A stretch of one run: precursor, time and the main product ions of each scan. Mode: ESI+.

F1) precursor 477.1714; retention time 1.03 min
moz:477.174 i:100, moz:276.076 i:37, moz:294.091 i:16, moz:258.062 i:11, moz:201.918 i:9, moz:146.011 i:8, moz:267.080 i:8, moz:246.062 i:8, moz:350.985 i:8, moz:325.938 i:8, moz:439.490 i:7, moz:228.054 i:7, moz:218.068 i:7, moz:412.978 i:7, moz:425.890 i:7, moz:319.137 i:6, moz:332.046 i:6, moz:347.103 i:6, moz:460.443 i:6, moz:259.073 i:5, moz:140.997 i:5, moz:195.994 i:5, moz:265.015 i:5, moz:297.994 i:5, moz:155.009 i:5, moz:236.077 i:5, moz:278.062 i:5, moz:355.171 i:5, moz:298.059 i:5, moz:313.975 i:5, moz:315.994 i:5, moz:320.038 i:5, moz:222.047 i:4, moz:240.052 i:4, moz:294.057 i:4, moz:392.989 i:4

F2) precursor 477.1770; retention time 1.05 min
moz:477.176 i:100, moz:276.075 i:30, moz:258.070 i:12, moz:294.078 i:9, moz:229.062 i:8, moz:459.168 i:8, moz:182.040 i:6, moz:235.092 i:6, moz:164.024 i:6, moz:192.983 i:6, moz:116.032 i:5, moz:258.036 i:5, moz:264.086 i:5, moz:278.089 i:5, moz:451.020 i:5, moz:458.945 i:5, moz:223.070 i:4, moz:131.002 i:4, moz:228.056 i:4, moz:217.970 i:4, moz:218.073 i:4, moz:128.001 i:4, moz:348.957 i:4, moz:368.120 i:4, moz:445.153 i:4, moz:200.059 i:4, moz:449.078 i:4, moz:403.079 i:3, moz:234.965 i:3, moz:259.089 i:3

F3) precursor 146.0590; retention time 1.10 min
moz:146.060 i:100, moz:144.036 i:14, moz:128.049 i:11, moz:84.958 i:9, moz:93.010 i:9, moz:134.030 i:9, moz:121.966 i:6

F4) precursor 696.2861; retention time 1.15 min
moz:477.175 i:100, moz:276.068 i:14, moz:294.081 i:13, moz:677.171 i:11, moz:520.585 i:11, moz:349.967 i:10, moz:411.147 i:10, moz:460.180 i:10, moz:487.992 i:9, moz:277.074 i:9, moz:347.109 i:9, moz:352.054 i:8, moz:598.984 i:8, moz:201.997 i:8, moz:218.067 i:8, moz:258.061 i:8, moz:75.086 i:7, moz:507.100 i:7, moz:210.043 i:7, moz:242.094 i:7, moz:433.101 i:7, moz:682.269 i:7, moz:521.133 i:7, moz:412.144 i:6, moz:414.059 i:6, moz:609.799 i:6, moz:346.845 i:6, moz:468.065 i:6, moz:477.274 i:6, moz:491.127 i:6, moz:275.319 i:6, moz:485.393 i:5, moz:640.985 i:5

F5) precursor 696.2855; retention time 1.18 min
moz:477.175 i:100, moz:276.078 i:23, moz:478.183 i:18, moz:294.083 i:14, moz:477.087 i:10, moz:479.188 i:9, moz:321.206 i:8, moz:573.604 i:8, moz:164.041 i:8, moz:195.116 i:8, moz:639.112 i:8, moz:164.015 i:7, moz:336.048 i:7, moz:622.026 i:7, moz:356.430 i:7, moz:386.111 i:7, moz:597.128 i:7, moz:679.118 i:7, moz:264.072 i:7, moz:475.446 i:7, moz:379.070 i:6, moz:474.182 i:6, moz:298.065 i:6, moz:421.498 i:6, moz:127.998 i:6, moz:202.095 i:6, moz:335.940 i:6, moz:342.997 i:6, moz:258.050 i:6, moz:462.100 i:6, moz:477.274 i:6, moz:374.973 i:5, moz:258.075 i:5, moz:603.038 i:5, moz:694.301 i:5, moz:277.081 i:5

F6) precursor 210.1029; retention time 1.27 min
moz:103.038 i:100, moz:163.095 i:100, moz:87.043 i:41, moz:89.058 i:17, moz:107.073 i:15, moz:210.100 i:11, moz:77.058 i:10, moz:88.048 i:10, moz:191.091 i:10, moz:177.081 i:7, moz:178.919 i:7, moz:148.001 i:7, moz:191.050 i:7, moz:203.938 i:7, moz:164.098 i:6

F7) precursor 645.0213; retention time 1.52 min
moz:645.024 i:100, moz:257.123 i:93, moz:504.511 i:61, moz:360.743 i:58, moz:485.011 i:51, moz:304.995 i:47, moz:365.190 i:46, moz:528.302 i:41, moz:486.843 i:39, moz:543.032 i:37, moz:566.770 i:37, moz:453.081 i:36, moz:499.968 i:34, moz:631.846 i:29, moz:364.062 i:27, moz:569.734 i:27

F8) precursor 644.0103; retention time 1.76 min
moz:644.004 i:100, moz:569.422 i:15, moz:493.948 i:13, moz:405.419 i:12, moz:597.117 i:11, moz:365.082 i:10, moz:488.062 i:9, moz:463.916 i:9, moz:510.057 i:8, moz:602.029 i:8, moz:343.103 i:7, moz:563.129 i:7, moz:603.888 i:7, moz:616.909 i:7, moz:308.091 i:6, moz:543.202 i:6, moz:548.027 i:6, moz:601.260 i:6, moz:235.958 i:6, moz:475.034 i:6, moz:641.012 i:6, moz:497.111 i:5, moz:567.937 i:5

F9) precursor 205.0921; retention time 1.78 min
moz:188.071 i:100, moz:146.061 i:24, moz:118.065 i:12, moz:189.077 i:9, moz:159.088 i:9, moz:170.057 i:8, moz:143.070 i:6, moz:140.050 i:6, moz:183.095 i:5, moz:190.069 i:4, moz:189.104 i:4, moz:172.062 i:3, moz:130.061 i:3, moz:144.078 i:3, moz:161.110 i:3, moz:132.079 i:3

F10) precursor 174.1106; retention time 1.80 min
moz:100.075 i:100, moz:149.942 i:12, moz:100.054 i:11, moz:154.938 i:10, moz:156.102 i:6, moz:150.011 i:5, moz:158.004 i:5, moz:157.108 i:5, moz:118.087 i:4, moz:146.062 i:4, moz:149.981 i:4, moz:158.065 i:4

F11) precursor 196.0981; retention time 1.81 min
moz:131.004 i:100, moz:190.048 i:77, moz:140.035 i:74, moz:124.063 i:72, moz:184.970 i:72, moz:159.090 i:64, moz:172.976 i:62, moz:89.063 i:59, moz:142.974 i:59, moz:156.961 i:56, moz:159.006 i:46

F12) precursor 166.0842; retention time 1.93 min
moz:166.084 i:100, moz:84.960 i:25, moz:143.996 i:15, moz:160.990 i:12, moz:138.060 i:9, moz:120.080 i:8, moz:120.979 i:8, moz:142.962 i:8, moz:138.032 i:7, moz:154.880 i:7, moz:124.081 i:6, moz:155.191 i:6

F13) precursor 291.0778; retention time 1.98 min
moz:289.089 i:100, moz:231.083 i:13, moz:289.177 i:4, moz:144.094 i:3, moz:247.101 i:2, moz:97.068 i:2

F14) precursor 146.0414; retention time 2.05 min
moz:146.041 i:100, moz:126.045 i:33, moz:133.034 i:22, moz:135.048 i:18, moz:142.038 i:10, moz:115.005 i:9, moz:113.034 i:8, moz:104.015 i:8, moz:143.002 i:6, moz:137.010 i:6

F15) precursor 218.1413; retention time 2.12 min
moz:172.132 i:100, moz:218.140 i:97, moz:154.124 i:83, moz:200.132 i:52, moz:93.904 i:11, moz:127.075 i:11, moz:137.077 i:11, moz:177.933 i:10, moz:155.099 i:9, moz:122.962 i:8, moz:168.028 i:8, moz:186.994 i:8, moz:173.135 i:7, moz:156.076 i:7, moz:95.082 i:7, moz:120.079 i:7, moz:134.098 i:6, moz:172.943 i:6, moz:155.122 i:6, moz:172.099 i:6, moz:202.015 i:5

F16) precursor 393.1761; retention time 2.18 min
moz:393.174 i:100, moz:153.033 i:17, moz:289.020 i:13, moz:365.019 i:12, moz:275.116 i:12, moz:335.743 i:12, moz:368.291 i:12, moz:281.115 i:11, moz:185.997 i:11, moz:334.170 i:10, moz:209.078 i:10, moz:131.052 i:9, moz:109.100 i:9, moz:316.017 i:9, moz:327.087 i:8, moz:331.205 i:8, moz:378.179 i:8, moz:81.069 i:8, moz:278.114 i:8, moz:353.058 i:8, moz:391.193 i:8, moz:261.130 i:8, moz:295.986 i:7, moz:247.153 i:7, moz:274.118 i:7, moz:292.124 i:7, moz:341.255 i:7, moz:351.947 i:7, moz:391.165 i:7, moz:253.117 i:6, moz:391.240 i:6, moz:150.030 i:6, moz:279.164 i:6, moz:259.109 i:5, moz:359.090 i:5, moz:375.157 i:5

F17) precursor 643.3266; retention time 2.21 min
moz:643.329 i:100, moz:444.212 i:17, moz:544.317 i:11, moz:236.032 i:10, moz:423.159 i:9, moz:303.073 i:9, moz:641.103 i:8, moz:243.125 i:8, moz:582.533 i:8, moz:82.051 i:8, moz:381.205 i:8, moz:286.892 i:8, moz:352.878 i:8, moz:509.271 i:7, moz:581.281 i:7, moz:83.084 i:7, moz:375.027 i:7, moz:607.359 i:7, moz:640.980 i:7, moz:260.060 i:7, moz:307.171 i:7, moz:519.044 i:7, moz:592.270 i:7, moz:619.967 i:7, moz:248.005 i:6, moz:426.214 i:6, moz:508.271 i:6, moz:523.281 i:6, moz:525.211 i:6, moz:97.030 i:6, moz:298.096 i:6, moz:276.110 i:6, moz:281.052 i:6, moz:525.295 i:6, moz:602.901 i:6, moz:554.056 i:6

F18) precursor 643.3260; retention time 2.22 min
moz:643.321 i:100, moz:544.318 i:17, moz:543.308 i:14, moz:426.189 i:8, moz:608.255 i:7, moz:197.038 i:7, moz:316.134 i:7, moz:589.625 i:7, moz:137.084 i:7, moz:224.106 i:7, moz:546.151 i:7, moz:558.653 i:6, moz:354.094 i:6, moz:81.073 i:6, moz:547.022 i:6, moz:569.261 i:5, moz:427.187 i:5, moz:433.142 i:5, moz:525.285 i:5, moz:640.235 i:5, moz:170.038 i:5, moz:298.345 i:5, moz:613.176 i:5, moz:326.163 i:5, moz:387.005 i:5, moz:395.107 i:4, moz:626.281 i:4, moz:215.092 i:4, moz:354.167 i:4, moz:415.264 i:4, moz:443.196 i:4, moz:487.192 i:4, moz:525.598 i:4, moz:609.109 i:4, moz:379.193 i:4, moz:508.265 i:4

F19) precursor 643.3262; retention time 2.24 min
moz:643.324 i:100, moz:544.310 i:10, moz:408.180 i:10, moz:641.512 i:7, moz:506.762 i:6, moz:584.084 i:6, moz:183.111 i:6, moz:626.310 i:6, moz:435.916 i:6, moz:543.301 i:6, moz:609.201 i:6, moz:497.283 i:5, moz:219.069 i:5, moz:582.481 i:5, moz:182.087 i:5, moz:342.178 i:5, moz:461.066 i:5, moz:211.091 i:5, moz:444.202 i:5, moz:305.158 i:5, moz:349.194 i:4, moz:480.195 i:4, moz:502.099 i:4, moz:143.083 i:4, moz:357.159 i:4, moz:443.204 i:4, moz:458.708 i:4, moz:171.087 i:4, moz:280.158 i:4, moz:306.180 i:4, moz:363.168 i:4, moz:390.118 i:4, moz:133.102 i:4, moz:279.087 i:4, moz:434.080 i:4, moz:479.243 i:4

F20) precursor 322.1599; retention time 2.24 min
moz:320.139 i:100, moz:272.160 i:18, moz:285.137 i:7, moz:319.143 i:6, moz:322.161 i:6, moz:169.018 i:5, moz:262.130 i:5, moz:318.760 i:4, moz:313.166 i:4, moz:149.072 i:4, moz:189.040 i:4, moz:116.069 i:4, moz:313.671 i:4, moz:320.098 i:4, moz:154.087 i:4, moz:141.000 i:3, moz:191.086 i:3, moz:290.054 i:3, moz:135.083 i:3, moz:256.152 i:3, moz:283.095 i:3, moz:233.061 i:3, moz:234.887 i:3, moz:295.085 i:3, moz:158.062 i:3, moz:171.137 i:3, moz:181.096 i:3, moz:256.086 i:3, moz:182.077 i:3, moz:214.090 i:3, moz:287.073 i:3, moz:297.029 i:3, moz:199.969 i:2, moz:281.107 i:2, moz:319.033 i:2, moz:304.170 i:2

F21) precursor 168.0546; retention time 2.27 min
moz:168.054 i:100, moz:139.051 i:16, moz:126.045 i:14, moz:148.055 i:13, moz:155.047 i:12, moz:111.948 i:4, moz:135.044 i:4, moz:100.028 i:3, moz:163.028 i:3, moz:146.039 i:3, moz:84.958 i:3, moz:119.001 i:3, moz:122.041 i:2, moz:150.988 i:2, moz:130.041 i:2, moz:113.037 i:2, moz:132.975 i:1, moz:142.039 i:1, moz:125.992 i:1, moz:88.991 i:1, moz:133.031 i:1, moz:100.992 i:1, moz:104.058 i:1, moz:145.017 i:1

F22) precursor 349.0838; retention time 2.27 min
moz:349.084 i:100, moz:203.056 i:10, moz:291.078 i:9, moz:163.027 i:7, moz:205.016 i:6, moz:221.068 i:6, moz:207.054 i:5, moz:177.044 i:5, moz:195.055 i:4, moz:251.078 i:3, moz:233.063 i:3, moz:265.095 i:3, moz:175.027 i:2, moz:318.063 i:2, moz:263.087 i:2, moz:251.003 i:2, moz:284.156 i:2, moz:305.194 i:2, moz:195.026 i:2, moz:193.040 i:2, moz:227.070 i:2, moz:246.924 i:2, moz:186.167 i:2, moz:253.094 i:2, moz:269.091 i:2, moz:295.119 i:2, moz:133.016 i:2, moz:166.999 i:2, moz:222.074 i:2, moz:230.934 i:2, moz:230.065 i:2, moz:303.912 i:2, moz:221.149 i:2, moz:287.141 i:2, moz:309.068 i:2, moz:88.048 i:2

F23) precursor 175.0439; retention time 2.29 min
moz:175.044 i:100, moz:155.046 i:21, moz:146.043 i:20, moz:133.034 i:10, moz:126.045 i:3, moz:142.038 i:3, moz:135.051 i:2, moz:153.047 i:1, moz:146.174 i:1, moz:116.991 i:1, moz:141.047 i:1, moz:140.031 i:1, moz:155.022 i:1, moz:117.038 i:1, moz:98.013 i:1, moz:136.017 i:1, moz:113.095 i:1, moz:116.033 i:1, moz:117.905 i:1, moz:151.000 i:1, moz:161.040 i:1, moz:115.005 i:1, moz:132.982 i:1, moz:113.017 i:1, moz:132.097 i:1, moz:151.031 i:1, moz:169.994 i:1, moz:124.031 i:1, moz:120.026 i:1, moz:148.940 i:1

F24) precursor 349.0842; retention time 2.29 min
moz:349.084 i:100, moz:221.068 i:13, moz:291.074 i:7, moz:177.043 i:4, moz:195.051 i:4, moz:239.081 i:4, moz:265.062 i:3, moz:133.018 i:2, moz:305.076 i:2, moz:181.037 i:2, moz:119.000 i:2, moz:203.051 i:2, moz:207.054 i:2, moz:143.001 i:2, moz:265.100 i:2, moz:285.041 i:2, moz:259.786 i:1, moz:347.126 i:1, moz:237.062 i:1, moz:249.100 i:1, moz:251.075 i:1, moz:222.075 i:1, moz:244.808 i:1, moz:280.865 i:1, moz:253.126 i:1, moz:282.891 i:1, moz:292.071 i:1, moz:165.049 i:1, moz:218.027 i:1, moz:247.054 i:1, moz:293.026 i:1, moz:307.045 i:1, moz:205.011 i:1, moz:86.963 i:1, moz:159.035 i:1, moz:191.015 i:1

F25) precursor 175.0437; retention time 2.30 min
moz:175.045 i:100, moz:155.048 i:25, moz:146.043 i:14, moz:126.043 i:4, moz:133.029 i:3, moz:135.050 i:3, moz:142.038 i:3, moz:114.970 i:2, moz:163.033 i:2, moz:117.041 i:1, moz:104.029 i:1, moz:74.975 i:1, moz:145.013 i:1, moz:136.020 i:1, moz:103.038 i:1, moz:129.030 i:1, moz:151.175 i:1, moz:115.010 i:1, moz:132.103 i:1, moz:151.032 i:1, moz:163.196 i:1

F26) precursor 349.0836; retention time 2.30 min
moz:349.086 i:100, moz:291.070 i:6, moz:221.069 i:4, moz:151.030 i:4, moz:265.096 i:4, moz:251.082 i:4, moz:133.014 i:3, moz:159.032 i:3, moz:145.015 i:3, moz:195.059 i:3, moz:181.043 i:3, moz:305.092 i:2, moz:265.056 i:2, moz:239.083 i:2, moz:347.165 i:2, moz:347.133 i:2, moz:174.087 i:2, moz:177.046 i:2, moz:223.027 i:2, moz:287.066 i:2, moz:163.023 i:2, moz:182.086 i:2, moz:181.010 i:2, moz:88.074 i:2, moz:91.055 i:2, moz:115.006 i:1, moz:137.015 i:1, moz:197.057 i:1, moz:246.115 i:1, moz:267.053 i:1, moz:100.991 i:1, moz:114.053 i:1, moz:219.046 i:1, moz:193.039 i:1, moz:295.046 i:1, moz:315.092 i:1

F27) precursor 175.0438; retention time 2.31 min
moz:175.044 i:100, moz:155.048 i:19, moz:146.041 i:14, moz:126.045 i:8, moz:142.037 i:3, moz:133.015 i:3, moz:133.032 i:3, moz:104.031 i:3, moz:100.029 i:2, moz:115.005 i:2, moz:161.045 i:2, moz:100.988 i:2, moz:119.036 i:2, moz:145.017 i:2, moz:82.074 i:2, moz:113.035 i:2, moz:169.039 i:1, moz:135.051 i:1

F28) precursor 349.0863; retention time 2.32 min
moz:349.086 i:100, moz:221.073 i:14, moz:291.080 i:9, moz:159.035 i:8, moz:251.074 i:6, moz:347.164 i:6, moz:203.057 i:5, moz:199.178 i:3, moz:265.094 i:3, moz:133.083 i:3, moz:338.885 i:3, moz:219.032 i:3, moz:157.017 i:3, moz:169.039 i:3, moz:177.041 i:3, moz:288.087 i:3, moz:213.994 i:3, moz:120.059 i:3, moz:236.094 i:3, moz:245.043 i:3, moz:171.059 i:2, moz:205.093 i:2, moz:239.083 i:2, moz:241.084 i:2, moz:307.256 i:2, moz:86.097 i:2, moz:115.037 i:2, moz:151.029 i:2, moz:169.085 i:2, moz:229.097 i:2, moz:345.400 i:2, moz:214.019 i:2, moz:223.141 i:2, moz:310.087 i:2, moz:322.093 i:2, moz:188.070 i:2

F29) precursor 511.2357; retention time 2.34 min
moz:511.235 i:100, moz:509.158 i:30, moz:349.182 i:19, moz:405.113 i:6, moz:272.137 i:5, moz:209.974 i:5, moz:218.018 i:5, moz:330.890 i:5, moz:229.153 i:4, moz:509.207 i:4, moz:333.941 i:4, moz:111.121 i:4, moz:331.159 i:4, moz:422.113 i:4, moz:501.207 i:4, moz:146.994 i:4, moz:208.071 i:4, moz:405.044 i:4, moz:407.138 i:4, moz:156.032 i:4, moz:297.006 i:4, moz:357.122 i:4, moz:462.155 i:4, moz:171.112 i:3, moz:433.087 i:3, moz:494.215 i:3, moz:509.058 i:3, moz:101.059 i:3, moz:200.111 i:3, moz:209.120 i:3, moz:251.054 i:3, moz:351.182 i:3, moz:451.501 i:3, moz:320.129 i:3, moz:462.856 i:3, moz:182.086 i:3

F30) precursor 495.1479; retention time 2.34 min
moz:495.149 i:100, moz:375.197 i:17, moz:316.856 i:9, moz:349.215 i:8, moz:395.196 i:8, moz:191.098 i:8, moz:357.176 i:8, moz:457.169 i:7, moz:232.119 i:7, moz:332.980 i:7, moz:361.108 i:7, moz:267.174 i:7, moz:331.183 i:6, moz:391.193 i:6, moz:464.052 i:6, moz:270.114 i:6, moz:310.120 i:6, moz:455.115 i:6, moz:209.115 i:6, moz:334.147 i:6, moz:415.198 i:6, moz:89.042 i:5, moz:167.076 i:5, moz:377.190 i:5, moz:383.174 i:5, moz:423.056 i:5, moz:446.290 i:5, moz:414.166 i:5, moz:474.113 i:5, moz:253.135 i:5, moz:285.061 i:5, moz:309.227 i:5, moz:327.142 i:5, moz:393.132 i:5, moz:221.096 i:5, moz:239.087 i:4

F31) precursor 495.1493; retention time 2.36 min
moz:495.149 i:100, moz:375.192 i:11, moz:389.238 i:5, moz:493.172 i:4, moz:216.948 i:4, moz:201.125 i:3, moz:423.191 i:3, moz:461.975 i:3, moz:270.111 i:3, moz:493.118 i:3, moz:147.031 i:3, moz:479.127 i:3, moz:155.034 i:3, moz:453.951 i:3, moz:86.099 i:3, moz:181.046 i:3, moz:292.035 i:3, moz:314.031 i:3, moz:195.055 i:2, moz:458.197 i:2, moz:144.064 i:2, moz:195.121 i:2, moz:287.146 i:2, moz:478.227 i:2, moz:283.109 i:2, moz:373.209 i:2, moz:384.991 i:2, moz:493.237 i:2, moz:275.869 i:2, moz:377.202 i:2, moz:183.117 i:2, moz:391.095 i:2, moz:133.027 i:2, moz:293.114 i:2, moz:352.168 i:2, moz:398.095 i:2

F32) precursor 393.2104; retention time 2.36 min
moz:393.208 i:100, moz:332.195 i:12, moz:209.136 i:11, moz:131.080 i:10, moz:284.034 i:9, moz:335.069 i:9, moz:364.120 i:9, moz:305.164 i:9, moz:391.128 i:9, moz:116.070 i:9, moz:175.061 i:9, moz:218.117 i:9, moz:220.078 i:9, moz:259.013 i:9, moz:292.119 i:8, moz:235.142 i:7, moz:196.112 i:7, moz:263.095 i:7, moz:253.929 i:7, moz:342.048 i:7, moz:227.200 i:6, moz:274.129 i:6, moz:334.027 i:6, moz:335.162 i:6, moz:381.906 i:6, moz:374.148 i:6, moz:249.176 i:6, moz:373.009 i:6, moz:236.024 i:5, moz:154.096 i:5, moz:347.157 i:5

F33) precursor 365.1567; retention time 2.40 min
moz:365.157 i:100, moz:363.163 i:49, moz:305.160 i:12, moz:287.197 i:2, moz:317.249 i:2, moz:277.084 i:2, moz:177.116 i:2, moz:283.092 i:2, moz:121.099 i:2, moz:221.091 i:2, moz:299.204 i:2, moz:265.032 i:2, moz:336.025 i:2, moz:348.089 i:2, moz:233.164 i:2, moz:217.099 i:2, moz:239.983 i:2, moz:300.145 i:2, moz:97.067 i:2, moz:164.864 i:2, moz:221.127 i:2, moz:284.036 i:2, moz:146.054 i:1, moz:346.201 i:1, moz:354.687 i:1, moz:345.046 i:1, moz:86.097 i:1, moz:129.063 i:1, moz:261.148 i:1, moz:301.021 i:1, moz:120.076 i:1, moz:182.076 i:1, moz:246.060 i:1, moz:341.042 i:1, moz:242.958 i:1, moz:355.156 i:1

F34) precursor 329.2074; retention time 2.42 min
moz:133.085 i:100, moz:327.200 i:87, moz:89.059 i:86, moz:177.112 i:38, moz:134.090 i:9, moz:221.139 i:9, moz:239.149 i:8, moz:283.173 i:6, moz:90.063 i:6, moz:178.113 i:6, moz:329.206 i:3, moz:151.096 i:2, moz:87.043 i:2

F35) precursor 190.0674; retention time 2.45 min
moz:190.067 i:100, moz:161.065 i:20, moz:139.051 i:9, moz:168.055 i:8, moz:148.059 i:6, moz:162.068 i:4, moz:113.095 i:3, moz:163.027 i:3, moz:153.050 i:3, moz:138.054 i:2, moz:159.032 i:2, moz:116.962 i:2, moz:135.052 i:2, moz:135.036 i:2, moz:160.990 i:2, moz:144.033 i:2, moz:181.037 i:1, moz:145.022 i:1, moz:177.049 i:1, moz:184.044 i:1, moz:164.026 i:1

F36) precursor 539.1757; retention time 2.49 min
moz:539.173 i:100, moz:419.223 i:9, moz:437.242 i:6, moz:305.161 i:4, moz:501.207 i:4, moz:221.095 i:4, moz:265.110 i:4, moz:397.365 i:4, moz:467.181 i:4, moz:442.277 i:3, moz:264.094 i:3, moz:531.624 i:3, moz:353.128 i:3, moz:321.114 i:3, moz:332.958 i:3, moz:193.087 i:3, moz:488.089 i:3, moz:435.210 i:3, moz:277.988 i:2, moz:397.197 i:2, moz:440.248 i:2, moz:464.665 i:2, moz:181.073 i:2, moz:493.014 i:2, moz:437.106 i:2, moz:450.916 i:2, moz:222.114 i:2, moz:275.138 i:2, moz:289.161 i:2, moz:294.102 i:2, moz:247.103 i:2, moz:347.160 i:2, moz:439.183 i:2, moz:465.875 i:2, moz:386.966 i:2, moz:427.134 i:2

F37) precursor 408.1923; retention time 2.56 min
moz:408.193 i:100, moz:349.183 i:55, moz:350.186 i:9

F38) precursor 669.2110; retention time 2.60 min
moz:271.032 i:100, moz:399.185 i:70, moz:156.011 i:45, moz:353.181 i:16, moz:103.039 i:16, moz:272.033 i:12, moz:400.191 i:12, moz:273.028 i:8, moz:191.091 i:7, moz:235.117 i:6, moz:147.064 i:6, moz:157.013 i:4, moz:279.143 i:3, moz:401.191 i:2

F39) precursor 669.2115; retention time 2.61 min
moz:271.031 i:100, moz:399.186 i:70, moz:156.011 i:46, moz:103.038 i:15, moz:353.181 i:15, moz:272.035 i:13, moz:273.028 i:10, moz:191.092 i:8, moz:400.192 i:8, moz:235.118 i:7, moz:147.066 i:5, moz:354.184 i:4, moz:279.143 i:3, moz:401.186 i:3, moz:207.122 i:2, moz:133.084 i:2, moz:157.015 i:2, moz:116.028 i:2, moz:270.988 i:2

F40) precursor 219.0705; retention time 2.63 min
moz:219.070 i:100, moz:190.067 i:30, moz:168.053 i:22, moz:139.051 i:9, moz:146.042 i:9, moz:161.066 i:5, moz:181.059 i:5, moz:155.045 i:5, moz:126.045 i:4, moz:159.044 i:3, moz:195.052 i:2, moz:148.056 i:2, moz:192.062 i:2, moz:177.052 i:2, moz:147.043 i:2, moz:163.025 i:2, moz:207.045 i:2, moz:104.035 i:1, moz:133.017 i:1, moz:152.063 i:1, moz:144.081 i:1, moz:165.999 i:1, moz:126.013 i:1, moz:117.040 i:1, moz:167.996 i:1, moz:115.005 i:1, moz:151.026 i:1, moz:135.054 i:1, moz:169.052 i:1, moz:122.042 i:1, moz:191.063 i:1, moz:176.928 i:1, moz:87.041 i:1, moz:156.004 i:1, moz:156.050 i:1, moz:205.040 i:1

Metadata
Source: Homo sapiens
Instrument: maXis
Study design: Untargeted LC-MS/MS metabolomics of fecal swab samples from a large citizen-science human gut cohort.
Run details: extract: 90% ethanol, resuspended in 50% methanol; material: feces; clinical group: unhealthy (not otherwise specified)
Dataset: AmericanGut3K dataset
